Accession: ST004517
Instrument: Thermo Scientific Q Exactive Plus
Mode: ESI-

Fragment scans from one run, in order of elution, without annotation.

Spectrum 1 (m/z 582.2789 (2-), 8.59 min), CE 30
(1022.5161 3.9)
(958.5434 6.7)
(958.0880 3.5)
(957.5405 15.7)
(772.1528 4.1)
(771.7253 3.5)
(582.2726 4.3)
(560.2791 9.0)
(559.7767 37.9)
(559.2765 100.0)
(320.6580 3.0)
(247.1096 3.3)
(171.1104 3.0)
(169.6731 3.0)
(147.1300 3.4)
(113.0242 6.5)
(102.8331 3.0)
(101.0244 12.2)
(99.0086 3.9)
(97.4394 4.0)
(89.0243 3.3)
(85.0295 6.0)

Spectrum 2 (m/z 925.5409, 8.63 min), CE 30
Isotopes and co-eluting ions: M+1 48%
(925.5425 100.0)
(665.4019 6.6)
(648.1445 5.9)
(590.0421 6.3)
(559.2969 7.5)
(544.6487 5.9)
(515.2726 8.6)
(427.2206 6.5)
(339.1638 7.6)
(222.8233 5.8)
(156.8069 4.5)
(105.0555 8.5)
(101.0242 12.4)
(75.0088 13.9)
(72.9930 10.8)

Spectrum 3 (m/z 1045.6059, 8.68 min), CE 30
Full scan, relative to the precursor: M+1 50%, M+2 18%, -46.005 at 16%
(791.5687 92.0)
(772.4671 100.0)
(600.7661 84.5)
(513.0807 83.3)
(396.1175 82.7)
(386.6726 82.6)

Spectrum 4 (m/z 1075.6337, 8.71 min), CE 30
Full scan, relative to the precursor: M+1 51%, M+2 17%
(772.5848 69.9)
(309.2884 40.1)
(224.3144 44.7)
(196.8461 37.5)
(99.8207 36.8)
(97.4391 100.0)
(80.1891 37.8)

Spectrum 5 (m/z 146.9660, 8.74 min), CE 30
(123.9459 2.2)
(102.9488 15.3)
(90.9339 1.9)
(87.9253 3.5)
(61.9884 100.0)
(61.0265 1.8)
(56.9954 1.5)

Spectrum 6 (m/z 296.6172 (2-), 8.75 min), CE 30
(497.2790 2.9)
(496.2747 10.5)
(305.6009 0.9)
(296.6172 100.0)
(290.8854 0.9)
(266.2563 1.1)
(184.6117 0.9)
(123.7948 1.0)
(121.0206 0.9)
(97.4433 1.1)
(97.4377 2.1)
(96.9600 23.1)
(84.3552 0.9)
(78.0729 0.9)
(68.2801 2.4)
(68.2760 2.6)
(64.5630 0.9)
(61.1071 1.0)

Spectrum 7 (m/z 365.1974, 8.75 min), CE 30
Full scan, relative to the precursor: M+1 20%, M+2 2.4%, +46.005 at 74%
(365.1974 97.4)
(337.2067 1.4)
(321.2079 6.3)
(303.1966 4.9)
(301.1826 2.0)
(286.0446 9.2)
(285.1868 1.7)
(285.0405 100.0)
(285.0145 1.4)
(275.2016 11.2)
(273.9102 1.0)
(273.1856 3.4)
(245.1918 1.6)
(208.2384 1.3)
(113.0604 1.9)
(58.0060 1.3)

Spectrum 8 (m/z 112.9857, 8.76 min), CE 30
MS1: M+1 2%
(101.1054 100.0)
(51.1602 88.7)

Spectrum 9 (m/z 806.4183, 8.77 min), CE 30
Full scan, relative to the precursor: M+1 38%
(806.4189 100.0)
(772.3033 12.7)
(742.1012 11.5)
(690.4686 9.8)
(543.2498 14.4)
(359.2982 11.1)
(262.7806 9.5)
(238.1199 13.0)
(226.1196 12.2)
(222.9303 14.0)
(210.1044 10.2)
(209.0933 20.7)
(165.1033 15.9)
(111.0087 11.7)
(73.9197 8.0)

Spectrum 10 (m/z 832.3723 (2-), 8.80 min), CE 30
(1235.5771 7.9)
(1218.5725 13.0)
(1217.5828 14.0)
(1176.5731 29.9)
(1175.5710 39.5)
(1134.5607 17.9)
(1133.5736 23.9)
(851.5001 7.0)
(810.4885 7.8)
(810.3732 21.9)
(809.8682 100.0)
(809.3495 97.1)
(629.3676 7.7)
(585.3798 10.9)
(471.3486 8.9)
(383.1198 85.4)
(341.1096 13.4)
(221.0657 14.5)
(179.0562 46.5)
(161.0448 11.2)
(131.0342 10.3)
(119.0342 8.5)

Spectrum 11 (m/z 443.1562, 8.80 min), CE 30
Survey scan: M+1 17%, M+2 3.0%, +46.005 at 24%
(443.1587 56.4)
(385.1497 3.6)
(376.3540 1.7)
(374.3984 2.3)
(341.1232 3.6)
(310.7841 1.8)
(209.0454 38.9)
(165.0191 19.6)
(121.0294 100.0)
(96.9599 23.2)

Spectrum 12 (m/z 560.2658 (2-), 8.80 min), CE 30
(1076.5458 4.8)
(1075.5548 13.8)
(812.4769 6.8)
(811.4686 28.1)
(538.2648 10.7)
(537.7649 45.6)
(537.6894 4.4)
(537.2629 100.0)
(471.7442 19.2)
(471.2416 45.3)
(461.4636 2.3)
(444.3593 2.4)
(268.0428 2.1)
(223.4005 3.7)
(158.2381 2.1)
(131.0348 15.2)
(122.6082 2.0)
(113.0238 4.6)
(101.0241 12.7)
(99.0089 4.6)
(97.4422 14.0)
(85.0293 6.2)

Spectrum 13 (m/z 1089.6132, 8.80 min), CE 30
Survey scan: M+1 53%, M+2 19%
(772.5707 100.0)
(599.2858 80.6)
(599.1572 92.0)
(389.8350 79.3)
(288.9856 72.3)
(201.8345 67.7)
(186.1119 70.0)
(93.9419 68.2)
(86.9175 74.5)

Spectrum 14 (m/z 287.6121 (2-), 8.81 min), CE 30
(479.2651 3.3)
(478.2627 20.7)
(442.1207 1.5)
(287.6118 100.0)
(235.2458 1.7)
(233.8213 1.6)
(168.0732 1.4)
(136.5800 1.4)
(102.9223 1.5)
(97.4420 2.4)
(97.4362 2.0)
(96.9600 36.8)
(75.6316 1.5)
(69.5217 3.1)
(63.6760 1.3)

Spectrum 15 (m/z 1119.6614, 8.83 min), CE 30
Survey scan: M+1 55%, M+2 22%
(1028.1840 80.5)
(979.6360 78.6)
(772.5920 100.0)
(401.8240 56.5)
(170.0051 55.2)
(131.0725 60.8)
(101.8833 65.2)

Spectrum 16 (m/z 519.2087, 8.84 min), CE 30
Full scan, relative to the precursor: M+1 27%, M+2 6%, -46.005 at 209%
(467.7046 14.0)
(440.9139 13.3)
(392.2068 15.5)
(345.0027 13.5)
(208.9909 13.0)
(195.0386 15.5)
(67.8921 100.0)

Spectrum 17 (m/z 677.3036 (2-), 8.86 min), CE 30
(1309.5908 4.0)
(1249.5847 3.5)
(1106.5640 4.2)
(1105.5651 10.6)
(974.5385 3.0)
(973.5463 9.8)
(655.3027 14.9)
(654.8016 54.1)
(654.3000 100.0)
(633.7961 5.8)
(633.2938 11.0)
(624.2923 5.1)
(552.2685 7.5)
(221.0666 3.5)
(161.0453 6.3)
(131.0349 4.7)
(119.0350 2.5)
(113.0243 7.5)
(101.0243 9.8)
(99.0088 3.9)
(97.4442 2.6)
(97.4374 5.3)

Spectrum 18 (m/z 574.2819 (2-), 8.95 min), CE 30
(979.5621 2.9)
(942.5458 6.8)
(941.5593 14.5)
(639.8947 2.8)
(552.2817 5.4)
(551.7794 38.0)
(551.2789 100.0)
(529.8977 2.5)
(273.6798 2.5)
(172.3462 2.3)
(161.0459 4.6)
(139.7110 2.8)
(116.5718 2.9)
(113.0244 6.7)
(101.0241 17.0)
(99.0088 3.5)
(97.4428 3.7)
(97.4372 4.9)
(89.0245 3.8)
(85.0293 5.1)

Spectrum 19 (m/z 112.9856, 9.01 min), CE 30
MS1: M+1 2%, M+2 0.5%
(97.4394 51.4)
(87.1742 11.3)
(86.0781 11.2)
(84.3383 10.8)
(79.6444 10.1)
(67.8981 100.0)
(67.6336 11.4)
(66.4118 11.1)
(65.3677 12.1)

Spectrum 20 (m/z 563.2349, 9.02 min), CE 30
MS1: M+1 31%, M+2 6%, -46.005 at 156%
(217.7664 21.3)
(138.2732 21.5)
(110.4290 19.8)
(97.4402 51.0)
(75.8664 19.8)
(68.4810 100.0)
(62.5110 17.1)

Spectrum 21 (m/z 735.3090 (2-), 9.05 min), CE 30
(1190.5629 1.5)
(1189.5463 3.6)
(1027.5162 1.5)
(865.4682 2.7)
(824.4453 3.7)
(823.4375 10.2)
(735.3080 100.0)
(594.2612 1.7)
(471.3489 2.7)
(411.2032 4.6)
(383.1206 1.5)
(352.0602 1.6)
(351.0573 13.4)
(221.0664 6.4)
(193.0353 4.0)
(179.0560 7.3)
(175.0254 1.8)
(161.0459 3.5)
(131.0350 2.7)
(125.0248 2.2)
(119.0345 2.6)
(113.0243 9.3)

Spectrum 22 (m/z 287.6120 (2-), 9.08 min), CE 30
(516.3658 1.5)
(480.2760 5.0)
(479.2668 6.9)
(478.2636 23.5)
(287.6118 100.0)
(176.0931 1.3)
(167.1559 1.3)
(137.0250 1.7)
(124.0069 1.3)
(107.2693 1.0)
(97.4375 1.5)
(96.9600 54.0)
(89.1829 1.1)
(81.6696 1.1)
(74.0450 1.4)
(69.5213 3.0)
(68.0230 1.1)
(58.5297 1.1)
(55.6701 1.2)
(51.4111 1.2)
(51.2983 1.1)
(50.2185 1.2)

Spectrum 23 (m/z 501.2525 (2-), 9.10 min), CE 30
(795.4800 12.7)
(772.1823 7.2)
(478.7492 40.5)
(478.2489 100.0)
(361.8142 4.8)
(281.4243 4.4)
(251.4327 4.4)
(221.6039 4.8)
(159.2986 4.5)
(121.0294 13.4)
(120.0124 7.2)
(113.0244 11.2)
(101.0241 9.6)
(99.2125 4.4)
(85.0293 5.7)
(75.0087 9.7)
(71.0138 8.0)

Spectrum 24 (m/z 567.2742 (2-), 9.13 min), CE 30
(1089.5775 5.5)
(928.5537 4.3)
(927.5441 19.1)
(900.5084 3.9)
(852.4577 3.8)
(558.5198 3.6)
(550.6589 3.3)
(545.2750 9.5)
(544.7730 35.2)
(544.2711 100.0)
(362.0902 3.4)
(226.1198 20.1)
(182.5985 3.0)
(144.6475 3.2)
(134.9843 3.1)
(127.5381 3.8)
(114.0560 5.4)
(113.0244 10.0)
(101.0243 9.4)
(99.0090 5.3)
(97.4421 11.3)
(82.8921 3.3)

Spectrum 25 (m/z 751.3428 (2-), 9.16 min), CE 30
(1459.6237 15.6)
(1458.6415 33.4)
(1457.6350 54.8)
(1176.5623 17.9)
(1175.5688 41.7)
(1013.5270 24.8)
(851.4843 15.7)
(810.4659 25.8)
(809.4562 100.0)
(729.3202 13.2)
(728.8170 39.2)
(728.3173 81.4)
(585.3798 28.0)
(471.3473 18.1)
(404.2145 12.6)
(341.1077 26.3)
(221.0666 42.3)
(179.0559 54.6)
(161.0453 26.5)
(131.0346 13.6)
(119.0349 12.3)
(113.0244 27.6)

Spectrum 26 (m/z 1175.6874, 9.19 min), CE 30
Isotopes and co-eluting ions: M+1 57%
(1175.6864 100.0)
(293.9158 0.7)
(105.0553 1.8)
(101.0244 3.8)

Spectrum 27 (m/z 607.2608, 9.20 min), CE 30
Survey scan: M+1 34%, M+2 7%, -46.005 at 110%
(452.4585 20.9)
(388.0969 18.5)
(306.5361 21.5)
(224.4144 17.7)
(173.3772 18.3)
(97.4416 43.4)
(75.9498 17.2)
(69.6771 18.3)
(68.2834 100.0)
(67.4439 19.5)
(57.1524 17.6)

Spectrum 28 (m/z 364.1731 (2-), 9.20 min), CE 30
(554.3280 3.3)
(553.3207 15.7)
(484.5809 1.9)
(364.1713 100.0)
(285.0397 11.8)
(152.2414 1.7)
(146.2229 2.0)
(123.8966 2.3)
(113.0247 5.2)
(112.0166 2.1)
(101.5206 1.8)
(97.1433 2.3)
(96.9598 11.8)
(85.0294 6.7)
(80.9162 1.6)
(75.0086 11.6)
(74.0247 7.4)
(59.5560 1.5)
(59.0137 2.1)

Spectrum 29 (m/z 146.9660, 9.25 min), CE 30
(123.9463 3.2)
(102.9488 13.9)
(94.9702 1.6)
(90.9335 2.0)
(87.9251 5.2)
(61.9884 100.0)
(58.9589 2.3)
(56.9807 1.5)

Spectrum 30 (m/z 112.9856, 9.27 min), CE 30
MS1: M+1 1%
(94.9381 94.3)
(81.3145 100.0)
(65.4278 92.1)
(60.8890 93.6)

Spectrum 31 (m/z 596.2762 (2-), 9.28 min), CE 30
(1147.5690 8.2)
(1088.5641 5.3)
(1087.5441 4.5)
(943.5228 13.7)
(811.4787 6.2)
(772.5604 3.7)
(739.5182 4.1)
(574.2744 8.7)
(573.7744 50.5)
(573.2744 100.0)
(573.1837 3.7)
(552.2673 11.7)
(543.2637 5.4)
(539.4304 3.4)
(471.2438 8.0)
(409.7246 3.6)
(213.6118 3.3)
(113.0244 8.5)
(101.0243 10.6)
(99.0086 4.4)
(97.4395 15.1)
(85.0295 8.1)

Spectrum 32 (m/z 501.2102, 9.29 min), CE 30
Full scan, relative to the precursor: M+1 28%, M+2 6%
(443.1570 15.6)
(399.1300 14.6)
(378.6642 11.5)
(327.1458 22.8)
(237.1328 43.4)
(229.2238 12.0)
(173.0098 21.9)
(165.0182 15.2)
(130.9602 10.3)
(121.0295 55.9)
(120.0124 100.0)
(109.0119 21.9)
(89.0066 51.7)
(86.0750 9.6)
(75.0090 11.6)

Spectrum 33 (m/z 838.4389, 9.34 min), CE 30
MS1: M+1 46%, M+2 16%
(838.4384 100.0)
(798.9902 5.6)
(654.1520 4.8)
(265.7356 4.5)
(112.9937 4.3)

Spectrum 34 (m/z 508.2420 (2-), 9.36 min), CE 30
(971.5192 15.8)
(924.4711 10.3)
(907.9564 10.1)
(774.3804 12.1)
(648.3866 33.5)
(647.3784 100.0)
(423.3271 28.1)
(323.0993 35.2)
(275.3140 8.0)
(201.0704 7.9)
(195.6885 8.2)
(164.2524 9.8)
(159.1577 9.0)
(125.0242 14.2)
(119.0347 17.2)
(101.0244 18.2)
(99.2921 8.1)
(97.4398 40.6)
(89.0243 24.1)
(78.9384 8.1)
(71.0138 20.3)

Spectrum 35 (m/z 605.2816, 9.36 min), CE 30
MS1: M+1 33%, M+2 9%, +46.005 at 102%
(605.2808 72.9)
(476.1934 1.0)
(300.3023 1.2)
(188.9425 1.1)
(122.0327 3.7)
(121.0294 100.0)
(105.0554 3.8)
(61.0293 2.7)
(59.0138 7.7)

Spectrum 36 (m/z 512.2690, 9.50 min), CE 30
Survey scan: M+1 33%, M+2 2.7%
(512.2690 100.0)
(327.8305 0.9)
(243.7608 0.9)
(204.2370 0.9)
(56.9213 5.4)
(56.9183 1.3)

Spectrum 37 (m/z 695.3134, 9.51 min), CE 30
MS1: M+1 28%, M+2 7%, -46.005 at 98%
(611.2856 78.3)
(441.4006 31.7)
(363.1330 100.0)
(319.1420 40.2)
(318.7396 28.0)
(289.1034 32.8)
(263.0001 30.8)
(253.1298 36.0)
(120.8895 27.2)
(60.8969 32.4)
(58.9533 26.0)

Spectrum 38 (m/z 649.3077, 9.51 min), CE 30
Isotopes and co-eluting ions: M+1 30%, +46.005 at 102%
(649.3070 74.9)
(611.1158 1.7)
(423.0126 1.6)
(314.0059 1.4)
(122.0327 3.6)
(121.0294 100.0)
(105.0555 4.2)
(62.9806 1.2)
(61.0293 3.2)
(59.0139 8.0)

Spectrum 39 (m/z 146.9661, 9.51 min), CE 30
(104.9694 2.3)
(102.9486 14.7)
(87.9254 6.2)
(79.0104 2.1)
(66.9367 2.0)
(61.9883 100.0)

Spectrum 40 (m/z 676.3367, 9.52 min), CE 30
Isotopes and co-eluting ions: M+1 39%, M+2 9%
(676.3372 100.0)
(514.2841 2.5)
(124.0078 0.7)

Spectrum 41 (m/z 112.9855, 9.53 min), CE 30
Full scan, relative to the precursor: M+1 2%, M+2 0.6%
(62.5447 100.0)

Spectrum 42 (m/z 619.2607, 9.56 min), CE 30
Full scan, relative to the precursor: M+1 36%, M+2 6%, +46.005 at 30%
(619.2605 50.9)
(575.2345 3.3)
(402.0603 1.3)
(284.7523 1.1)
(210.0498 1.3)
(209.0455 50.3)
(203.9850 1.2)
(197.7713 1.2)
(165.0192 8.6)
(125.9088 1.1)
(122.0330 2.4)
(121.0294 100.0)
(101.0244 1.2)
(72.9929 1.3)
(59.0138 1.7)

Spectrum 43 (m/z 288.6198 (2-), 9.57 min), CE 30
(481.2816 2.6)
(480.2784 11.0)
(390.9385 0.9)
(344.3809 0.8)
(343.7939 0.8)
(331.6581 0.8)
(288.6194 100.0)
(229.6327 0.9)
(194.9189 1.0)
(173.6252 0.8)
(164.0716 4.2)
(124.0765 3.6)
(120.0817 13.0)
(116.8977 0.8)
(112.9991 0.9)
(97.4428 1.0)
(97.4373 1.7)
(96.9599 21.4)
(93.0257 0.7)
(80.9649 0.8)
(74.9902 0.9)
(68.6304 2.8)

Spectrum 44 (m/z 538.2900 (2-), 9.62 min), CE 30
(897.5765 3.5)
(835.5310 3.7)
(739.4985 6.8)
(721.4882 9.2)
(538.2892 100.0)
(529.2843 6.1)
(493.7058 2.4)
(437.4670 2.5)
(414.5699 2.9)
(359.1146 2.4)
(212.4962 2.7)
(179.3109 2.4)
(131.0827 3.2)
(116.1812 2.7)
(113.0243 7.0)
(101.0241 6.0)
(99.0088 4.4)
(95.0139 3.4)
(89.0243 3.5)
(85.0292 10.6)
(76.2991 3.2)
(75.0085 6.6)

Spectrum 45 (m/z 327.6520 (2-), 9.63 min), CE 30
(581.2997 4.8)
(580.2953 4.4)
(481.2820 6.8)
(480.2772 27.2)
(463.2700 6.7)
(462.2700 15.9)
(366.5621 3.6)
(327.6519 100.0)
(140.6979 3.4)
(134.3707 3.2)
(113.0248 6.5)
(104.5786 3.4)
(97.4404 8.6)
(85.0296 15.8)
(75.0087 31.5)
(68.2667 20.1)

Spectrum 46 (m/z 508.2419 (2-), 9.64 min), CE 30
(972.5217 16.1)
(971.5251 33.2)
(757.7276 5.3)
(648.3864 25.6)
(647.3795 100.0)
(501.8684 5.1)
(424.3307 10.4)
(423.3244 25.8)
(323.0979 42.9)
(179.0564 5.5)
(125.0248 8.2)
(119.0350 15.3)
(113.0241 13.0)
(101.0245 19.6)
(89.0244 26.9)
(80.6103 4.4)
(79.3360 5.5)
(71.0137 29.0)
(70.6245 5.0)

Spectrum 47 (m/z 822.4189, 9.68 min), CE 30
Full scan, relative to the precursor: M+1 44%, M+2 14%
(822.4175 100.0)
(772.2285 3.5)
(676.8555 2.9)
(660.3408 2.6)
(498.2888 3.6)
(429.4948 2.6)
(409.1325 2.7)
(209.9874 2.4)
(114.0530 2.4)
(109.9257 2.1)
(107.8690 2.2)

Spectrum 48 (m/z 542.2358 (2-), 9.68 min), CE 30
(1039.5077 31.3)
(993.5012 45.5)
(772.3835 14.9)
(716.3716 24.2)
(715.3679 100.0)
(669.3619 63.4)
(648.3813 19.5)
(647.3826 59.5)
(424.3323 13.9)
(423.3282 31.1)
(323.0981 56.6)
(223.1578 17.7)
(221.0661 14.5)
(179.0564 19.5)
(143.0352 14.3)
(125.0243 20.7)
(119.0349 43.5)
(113.0243 16.3)
(101.0240 37.3)
(97.4411 88.3)
(96.9601 23.7)
(89.0244 43.9)

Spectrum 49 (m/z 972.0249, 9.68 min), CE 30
(648.3828 43.7)
(647.3795 100.0)
(424.3297 19.3)
(423.3266 53.5)
(323.0991 2.5)
(179.0563 4.2)
(161.0460 2.5)
(143.0348 2.4)
(131.0350 2.2)
(119.0348 18.8)
(113.0243 15.6)
(108.0581 6.3)
(107.9466 8.5)
(101.0230 25.3)
(95.0125 2.2)
(89.0232 40.2)
(87.0075 1.8)
(85.0283 5.8)
(72.0450 2.9)
(71.9334 6.8)
(71.0171 3.7)
(71.0128 26.5)

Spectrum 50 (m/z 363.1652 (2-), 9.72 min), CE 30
(552.3055 24.9)
(551.3041 91.2)
(500.4228 3.4)
(363.1646 100.0)
(301.0362 7.3)
(275.6503 27.9)
(275.1486 99.8)
(175.0249 10.2)
(128.9525 3.2)
(113.0242 41.7)
(103.0036 5.5)
(99.0084 9.1)
(97.4406 8.6)
(97.4346 3.6)
(95.0138 7.7)
(85.0293 24.4)
(71.0137 9.8)
(68.2835 17.1)
(61.2587 5.5)
(61.2560 3.5)
(59.0138 9.1)
(50.8206 3.3)

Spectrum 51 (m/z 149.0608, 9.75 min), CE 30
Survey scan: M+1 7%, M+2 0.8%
(149.0607 100.0)
(84.7884 3.1)

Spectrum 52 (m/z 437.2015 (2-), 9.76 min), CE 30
(695.3467 4.5)
(633.3422 2.9)
(619.3290 3.4)
(538.7473 2.4)
(537.3248 7.0)
(520.3185 2.9)
(519.3203 4.8)
(516.5138 2.1)
(437.2010 100.0)
(252.8179 2.1)
(222.2295 2.0)
(221.1904 2.0)
(130.2283 2.1)
(119.0348 2.4)
(113.0241 3.0)
(101.0240 6.2)
(89.0243 6.3)
(85.0293 8.2)
(82.8057 2.1)
(75.0086 6.6)
(71.0137 4.5)
(62.0006 2.0)

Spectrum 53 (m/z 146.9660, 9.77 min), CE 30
(123.9465 3.1)
(102.9487 12.8)
(87.9251 6.2)
(61.9883 100.0)
(58.9589 1.5)

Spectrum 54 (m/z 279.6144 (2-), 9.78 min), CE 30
(463.2710 4.5)
(462.2682 22.5)
(462.2076 1.9)
(279.6140 100.0)
(179.5679 1.0)
(155.1291 1.0)
(139.2591 1.0)
(97.4387 1.5)
(96.9599 38.1)
(95.2564 1.0)
(88.6095 0.9)
(79.9574 1.7)
(70.6246 1.1)
(64.5829 1.1)
(51.3652 1.4)
(50.5935 1.0)

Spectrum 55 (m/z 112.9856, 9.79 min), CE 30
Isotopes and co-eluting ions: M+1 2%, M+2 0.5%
(103.8163 80.3)
(74.7079 79.2)
(72.0644 92.3)
(69.1696 90.9)
(59.5986 100.0)
(54.2258 82.8)
(52.3162 78.1)
(50.8858 96.5)

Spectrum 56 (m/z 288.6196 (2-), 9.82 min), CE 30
(481.2826 2.8)
(480.2785 9.2)
(288.6194 100.0)
(164.0717 2.2)
(124.0765 0.8)
(120.0818 5.2)
(97.4415 0.9)
(96.9599 17.7)
(79.9574 0.8)
(67.8217 2.2)

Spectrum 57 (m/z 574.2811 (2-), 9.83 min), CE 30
(1103.5863 5.6)
(941.5422 11.1)
(839.0153 2.6)
(771.8727 4.2)
(765.3617 3.1)
(682.6697 2.5)
(552.2832 10.3)
(551.7802 37.9)
(551.2787 100.0)
(526.2264 2.6)
(525.1148 2.4)
(461.2955 2.6)
(433.4337 2.5)
(279.8765 2.4)
(161.0450 2.5)
(128.0349 2.4)
(113.0243 7.4)
(101.0241 12.3)
(99.0088 5.4)
(97.4387 9.3)
(89.0244 4.2)
(85.0295 5.6)

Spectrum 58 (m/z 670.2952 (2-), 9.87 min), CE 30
(1297.5898 13.6)
(1296.5928 50.3)
(1295.5908 100.0)
(1014.5262 7.2)
(1013.5353 24.3)
(971.5144 6.1)
(851.4916 9.0)
(810.4662 10.5)
(809.4550 33.3)
(647.2902 6.6)
(629.3685 3.7)
(585.3817 9.9)
(471.3492 4.3)
(404.2116 9.1)
(221.0665 7.9)
(179.0562 15.4)
(161.0459 12.0)
(143.9617 4.4)
(119.0350 4.9)
(113.0242 12.6)
(101.0245 9.0)
(99.0086 4.9)

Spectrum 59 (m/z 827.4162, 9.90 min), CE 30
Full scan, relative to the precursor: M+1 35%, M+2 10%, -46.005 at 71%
(772.6491 100.0)
(489.9602 65.5)
(264.9922 66.3)
(94.0933 62.4)
(58.9688 56.8)
(57.9580 63.0)

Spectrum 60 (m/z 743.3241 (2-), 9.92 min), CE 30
(1443.6349 12.0)
(1442.6489 51.6)
(1441.6522 76.3)
(1160.5793 19.0)
(1159.5844 39.8)
(1117.5603 13.6)
(997.5390 34.4)
(835.4724 20.0)
(794.4622 37.7)
(793.4607 100.0)
(720.8224 45.5)
(720.3210 70.8)
(569.3844 30.3)
(523.3782 20.0)
(455.3539 14.0)
(383.1206 14.2)
(341.1089 31.7)
(221.0666 42.5)
(179.0562 43.7)
(161.0458 24.2)
(119.0350 14.0)
(113.0244 25.7)
